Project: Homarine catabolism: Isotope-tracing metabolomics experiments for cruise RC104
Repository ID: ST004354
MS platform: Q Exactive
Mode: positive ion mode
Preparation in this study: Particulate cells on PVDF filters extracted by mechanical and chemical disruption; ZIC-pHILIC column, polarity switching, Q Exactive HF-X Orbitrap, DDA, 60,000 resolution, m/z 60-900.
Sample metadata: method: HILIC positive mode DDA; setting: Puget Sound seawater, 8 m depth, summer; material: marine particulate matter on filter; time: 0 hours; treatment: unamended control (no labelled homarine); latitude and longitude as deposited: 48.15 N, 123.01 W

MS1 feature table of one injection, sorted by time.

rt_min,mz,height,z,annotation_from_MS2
14.78,391.958,6.2e5,1,
14.78,260.001,4.7e5,1,
14.78,317.991,4.0e5,1,
14.78,218.974,3.0e5,1,
14.78,350.931,3.0e5,1,
14.78,292.942,2.8e5,1,
14.78,695.913,2.3e5,1,
14.78,203.998,1.3e5,1,
14.78,144.982,1.3e5,-,
14.78,252.977,1.2e5,-,
14.78,810.907,1.0e5,1,
14.78,368.942,9.0e4,1,
14.78,236.985,7.9e4,-,
14.78,222.008,5.8e4,-,
14.78,134.027,5.5e4,-,
14.78,134.025,5.2e4,-,
14.78,711.891,4.9e4,-,
14.80,294.975,1.3e5,1,
14.80,581.920,4.7e4,-,
14.82,122.547,6.6e4,-,
14.82,146.980,5.6e4,-,
14.87,95.049,5.9e4,-,
15.11,215.081,6.0e4,-,
15.21,284.003,4.4e4,1,
15.23,166.046,5.3e5,-,
15.23,224.979,9.5e4,1,
15.23,348.967,4.3e4,1,
15.47,102.034,9.2e4,-,
15.54,95.050,6.0e4,-,
15.85,95.050,5.6e4,-,
16.07,166.046,4.6e5,-,
16.19,102.034,9.0e4,-,
16.38,95.050,6.4e4,-,
16.60,95.049,5.7e4,-,
16.74,180.044,2.4e5,-,
16.86,221.023,4.6e4,-,
17.01,95.050,6.4e4,-,
17.13,70.066,6.7e4,-,
17.60,95.050,7.1e4,1,
17.65,122.006,1.8e5,-,
17.89,95.050,8.9e4,1,
17.92,195.974,6.7e4,1,
18.01,143.039,9.1e4,-,
18.13,95.050,9.4e4,-,
18.57,147.113,4.4e4,-,
18.59,95.050,9.6e4,-,
18.74,95.050,9.7e4,-,
19.20,95.050,1.2e5,-,
19.44,175.119,2.0e5,-,Arginine; C6H14N4O2 [M+H]+
19.48,339.264,7.5e4,-,
20.32,237.987,8.5e4,-,
20.64,84.064,5.5e4,-,
20.73,95.050,1.4e5,-,
20.73,194.084,5.2e4,-,
21.50,119.040,6.2e4,-,
21.60,194.084,5.1e4,-,
21.96,95.050,1.6e5,-,
22.24,195.974,5.8e4,1,
22.53,195.974,5.9e4,-,
22.94,95.050,2.4e5,-,
23.04,143.039,2.2e5,-,
23.06,119.040,1.0e5,-,
23.13,165.070,2.2e5,-,
23.13,199.041,1.2e5,-,
23.13,182.077,1.1e5,-,
23.15,313.000,1.6e5,1,
23.15,102.022,1.3e5,-,
23.18,181.031,4.9e5,1,
23.18,124.044,3.4e5,1,
23.18,241.019,5.0e4,-,
23.20,197.008,2.5e5,1,
23.23,231.983,8.8e4,-,
23.23,124.038,5.7e4,-,
23.25,155.982,2.1e5,-,
23.25,328.977,4.6e4,-,
23.25,140.004,4.4e4,-,
23.27,123.040,8.2e6,1,
23.27,182.031,1.2e5,-,
23.27,173.992,5.3e4,-,
23.30,142.052,3.4e5,-,
23.30,182.024,1.3e5,-,
23.30,225.020,1.1e5,-,
23.30,239.021,9.6e4,-,
23.32,141.051,2.6e6,1,
23.32,116.002,1.8e5,-,
23.32,158.015,1.1e5,-,
23.34,97.992,1.3e6,-,
23.34,166.046,7.0e5,-,
23.34,82.014,4.4e5,-,
23.34,83.015,7.0e4,-,
23.34,216.096,4.3e4,-,
23.37,269.010,5.7e4,-,
23.42,318.112,6.6e4,-,
23.46,168.044,9.0e4,-,
23.53,167.047,9.4e4,1,
23.53,157.028,9.0e4,-,
23.58,101.025,1.5e5,1,
23.60,100.025,1.1e6,1,
23.60,143.030,1.1e5,-,
23.60,195.974,5.9e4,1,
23.62,118.035,2.4e5,1,
23.62,119.040,1.1e5,-,
23.62,120.024,7.9e4,-,
23.62,260.151,6.2e4,-,
23.67,84.012,7.3e4,-,
23.67,220.919,5.8e4,-,
23.67,216.096,5.8e4,-,
23.67,219.989,4.7e4,1,
23.69,244.934,8.2e4,1,
23.72,260.912,5.3e4,-,
23.74,102.034,1.0e5,-,
23.74,284.927,8.6e4,1,
23.79,259.147,4.4e5,-,
23.83,95.050,7.2e5,-,
23.88,137.984,2.6e5,-,
23.90,122.006,1.1e6,1,
23.90,96.958,2.6e5,-,
23.90,94.547,8.3e4,-,
23.92,163.033,1.4e5,-,
23.94,140.017,8.3e4,-,
23.96,165.012,8.8e4,-,
23.96,80.980,4.9e4,-,
23.98,180.940,4.7e4,-,
24.00,121.973,1.9e5,-,
24.00,203.955,1.7e5,-,
24.00,391.284,7.6e4,-,
24.00,212.074,6.2e4,-,
24.02,124.004,1.6e5,-,
24.03,215.089,1.0e5,-,
24.03,128.981,7.5e4,-,
24.03,77.039,5.3e4,-,
24.05,140.971,1.0e5,-,
24.05,90.526,9.9e4,-,
24.05,189.957,6.5e4,-,
24.07,484.895,7.2e4,-,
24.08,163.978,6.1e4,-,
24.08,215.086,5.7e4,-,
24.10,128.926,1.1e5,-,
24.10,374.883,5.2e4,-,
24.13,73.532,4.7e4,-,
24.14,128.929,5.3e4,-,
24.17,308.885,2.5e5,-,
24.19,128.817,7.6e4,-,
24.19,790.822,5.1e4,-,
24.23,202.921,6.7e5,-,
24.23,504.836,5.6e4,-,
24.24,86.084,6.5e4,-,
24.26,85.077,6.9e5,-,
24.26,103.087,2.9e5,-,
24.26,119.082,2.4e5,-,
24.26,101.071,2.0e5,-,
24.26,98.072,1.6e5,-,
24.26,402.869,9.6e4,-,
24.26,126.103,9.4e4,-,
24.26,129.030,8.6e4,-,
24.26,210.058,7.6e4,-,
24.26,140.082,7.2e4,-,
24.26,399.873,6.5e4,-,
24.26,87.056,6.1e4,-,
24.26,99.056,5.7e4,-,
24.26,854.293,4.4e4,-,
24.28,128.980,1.2e5,-,
24.28,76.040,9.7e4,-,
24.28,215.089,9.0e4,-,
24.28,125.071,5.1e4,-,
24.28,83.039,4.6e4,-,
24.29,301.989,8.1e4,-,
24.29,128.876,5.5e4,-,
24.29,113.071,5.3e4,-,
24.29,336.898,4.6e4,-,
24.29,425.853,4.5e4,-,
24.31,128.575,2.7e5,-,
24.31,129.333,2.6e5,-,
24.31,128.926,1.5e5,-,
24.31,352.875,7.6e4,-,
24.31,62.853,4.3e4,-,
24.32,128.577,7.3e4,-,
24.32,440.829,6.8e4,-,
24.32,480.822,5.7e4,-,
24.32,128.976,4.7e4,-,
24.35,97.076,8.2e4,-,
24.35,728.822,5.5e4,-,
24.37,198.185,5.0e4,-,
24.38,99.531,7.7e4,-,
24.40,128.980,1.7e5,-,
24.40,128.927,1.2e5,-,
24.40,124.087,6.6e4,-,
24.40,629.839,4.6e4,-,
24.41,95.050,9.4e5,-,
24.41,442.862,8.5e4,-,
24.41,802.785,4.6e4,-,
24.41,360.884,4.6e4,-,
24.44,128.575,2.9e5,-,
24.44,128.926,1.8e5,-,
24.44,160.023,5.3e4,-,
24.44,603.816,4.4e4,-,
24.45,129.333,2.6e5,-,
24.45,62.979,1.2e5,-,
24.45,128.933,8.7e4,-,
24.45,160.965,7.6e4,-,
24.45,245.095,7.1e4,-,
24.45,100.112,4.4e4,-,
24.47,342.886,2.2e5,-,
24.47,219.047,4.7e4,-,
24.49,546.793,6.6e4,-,
24.49,742.757,6.5e4,-,
24.49,477.840,5.4e4,-,
24.50,581.837,1.6e5,-,
24.50,215.089,1.2e5,-,
24.50,254.932,7.0e4,-,
24.50,89.071,4.8e4,-,
24.52,843.804,1.1e5,-,
24.52,644.339,1.0e5,-,
24.52,602.349,8.9e4,-,
24.52,214.940,6.1e4,-,
24.53,685.829,4.7e5,-,
24.53,748.832,1.9e5,-,
24.53,128.937,1.1e5,-,
24.53,382.866,8.0e4,-,
24.53,64.987,7.3e4,-,
24.53,755.814,7.0e4,-,
24.53,729.792,6.3e4,-,
24.53,611.367,5.9e4,-,
24.53,625.801,5.9e4,-,
24.53,210.058,4.8e4,-,
24.55,216.085,7.5e5,-,
24.55,129.333,2.7e5,-,
24.55,760.793,2.1e5,-,
24.55,495.883,1.4e5,-,
24.55,538.376,1.2e5,-,
24.55,854.295,8.7e4,-,
24.55,826.739,7.9e4,-,
24.55,823.796,6.6e4,-,
24.55,697.320,6.4e4,-,
24.56,128.944,6.3e5,-,
24.56,633.850,2.7e5,-,
24.56,790.322,2.2e5,2,
24.56,749.801,1.5e5,-,
24.56,475.873,1.3e5,-,
24.56,404.886,9.3e4,-,
24.56,509.850,8.9e4,-,
24.56,484.895,7.2e4,-,
24.56,532.813,5.9e4,-,
24.58,727.820,3.9e5,-,
24.58,169.980,1.9e5,-,
24.58,128.970,1.0e5,-,
24.58,561.828,8.3e4,-,
24.58,73.532,5.3e4,-,
24.59,62.982,2.4e7,-,
24.59,696.820,2.6e5,-,
24.59,550.869,1.4e5,-,
24.59,728.322,1.3e5,-,
24.59,591.858,1.3e5,-,
24.59,820.821,1.0e5,-,
24.59,593.832,6.3e4,-,
24.59,583.810,4.4e4,-,
24.60,770.312,1.3e5,-,
24.60,844.775,1.2e5,-,
24.60,128.973,8.4e4,-,
24.60,149.023,5.0e4,-,
24.62,822.794,4.2e5,-,
24.62,614.811,4.2e5,-,
24.62,559.856,3.2e5,-,
24.62,675.340,2.0e5,-,
24.62,655.832,1.2e5,-,
24.62,105.988,6.3e4,-,
24.62,426.868,6.2e4,-,
24.62,219.047,4.8e4,-,
24.63,705.838,1.2e6,-,
24.63,769.811,4.1e5,1,
24.63,720.775,1.8e5,-,
24.63,832.313,1.6e5,2,
24.63,885.295,1.2e5,-,
24.63,742.757,8.7e4,-,
24.63,572.851,8.4e4,-,
24.63,129.057,5.8e4,-,
24.63,605.792,5.6e4,-,
24.63,866.756,5.3e4,-,
24.63,382.873,4.3e4,-,
24.64,601.847,4.4e5,-,
24.64,517.865,2.1e5,-,
24.64,843.304,1.9e5,-,
24.64,413.860,1.7e5,-,
24.64,447.849,1.7e5,-,
24.64,686.831,5.8e4,-,
24.64,198.185,5.4e4,-,
24.64,62.973,4.5e4,-,
24.66,579.865,1.1e6,-,
24.66,884.794,7.3e5,-,
24.66,676.811,5.4e5,-,
24.66,537.874,4.6e5,1,
24.66,717.833,3.2e5,-,
24.66,811.802,3.0e5,-,
24.66,393.864,2.4e5,-,
24.66,591.358,2.4e5,-,
24.66,497.855,1.6e5,-,
24.66,499.828,1.5e5,-,
24.66,487.842,8.5e4,-,
24.66,771.783,7.7e4,-,
24.66,77.039,5.3e4,-,
24.66,84.964,4.6e4,-,
24.68,831.812,6.2e5,-,
24.68,643.838,4.6e5,-,
24.68,853.793,3.4e5,-,
24.68,612.838,2.7e5,-,
24.68,759.322,2.0e5,-,
24.68,782.775,1.9e5,-,
24.68,706.841,1.9e5,-,
24.68,875.775,1.0e5,-,
24.68,213.939,9.5e4,-,
24.68,645.809,8.6e4,-,
24.68,739.814,8.0e4,-,
24.68,128.973,7.5e4,-,
24.68,546.793,7.2e4,-,
24.68,83.039,4.8e4,-,
24.69,747.830,1.1e6,-,
24.69,506.874,2.7e5,-,
24.69,568.874,2.1e5,-,
24.69,665.820,1.9e5,-,
24.69,779.833,1.9e5,-,
24.69,128.981,1.8e5,-,
24.69,780.802,1.6e5,-,
24.69,539.847,1.4e5,-,
24.69,804.757,1.4e5,-,
24.69,698.767,1.3e5,-,
24.69,854.295,1.2e5,-,
24.69,553.814,9.5e4,-,
24.69,655.330,6.1e4,-,
24.69,656.833,5.4e4,-,
24.69,166.064,5.0e4,-,
24.70,716.829,2.4e6,-,
24.70,800.812,1.7e6,1,
24.70,621.856,1.5e6,1,
24.70,663.847,1.5e6,-,
24.70,674.838,1.1e6,1,
24.70,789.821,7.5e5,-,
24.70,842.803,5.8e5,-,
24.70,873.803,4.5e5,1,
24.70,592.803,3.8e5,-,
24.70,664.349,3.8e5,-,
24.70,636.793,3.4e5,-,
24.70,129.333,3.4e5,-,
24.70,622.358,3.0e5,2,
24.70,435.855,2.6e5,-,
24.70,717.331,2.1e5,-,
24.70,633.349,1.8e5,-,
24.70,455.864,1.5e5,-,
24.70,580.867,1.3e5,-,
24.70,382.878,1.2e5,-,
24.70,62.979,1.1e5,-,
24.70,560.357,8.3e4,-,
24.70,168.932,7.9e4,-,
24.70,477.840,7.5e4,-,
24.70,253.932,7.0e4,-,
24.70,396.865,6.1e4,-,
24.70,62.853,5.1e4,-,
24.72,590.856,8.9e5,-,
24.72,758.820,7.8e5,-,
24.72,128.926,1.8e5,-,
24.72,581.838,1.8e5,-,
24.72,677.814,7.1e4,-,
24.72,160.023,4.9e4,-,
24.72,625.801,4.5e4,-,
24.72,571.347,4.4e4,-,
24.73,634.820,1.2e5,-,
24.73,687.802,5.5e4,-,
24.73,697.321,4.8e4,-,
24.75,706.340,3.1e5,-,
24.75,801.313,1.8e5,-,
24.75,874.304,1.6e5,-,
24.75,94.546,1.6e5,-,
24.75,656.801,7.4e4,-,
24.75,864.815,5.5e4,-,
24.76,528.856,1.8e5,-,
24.76,718.802,1.1e5,-,
24.76,444.873,8.3e4,-,
24.76,102.975,5.3e4,-,
24.76,73.532,4.5e4,-,
24.78,748.331,2.5e5,-,
24.78,128.981,1.7e5,-,
24.78,885.797,1.1e5,-,
24.78,854.795,7.4e4,-,
24.78,802.784,7.3e4,-,
24.78,781.302,7.1e4,-,
24.78,611.366,6.6e4,-,
24.79,580.367,2.0e5,-,
24.79,623.829,1.8e5,-,
24.79,864.784,1.5e5,-,
24.79,812.804,7.1e4,-,
24.80,531.832,4.3e4,-,
24.82,128.575,3.5e5,-,
24.82,129.333,3.3e5,-,
24.82,644.340,9.1e4,-,
24.83,656.834,5.3e4,-,
24.83,532.813,4.9e4,-,
24.85,550.838,1.2e5,-,
24.85,185.115,1.1e5,-,
24.88,413.873,9.1e4,-,
24.88,561.828,7.6e4,-,
24.89,587.852,1.2e5,-,
24.91,128.876,5.7e4,-,
24.92,593.832,5.3e4,-,
24.94,78.956,5.9e5,-,
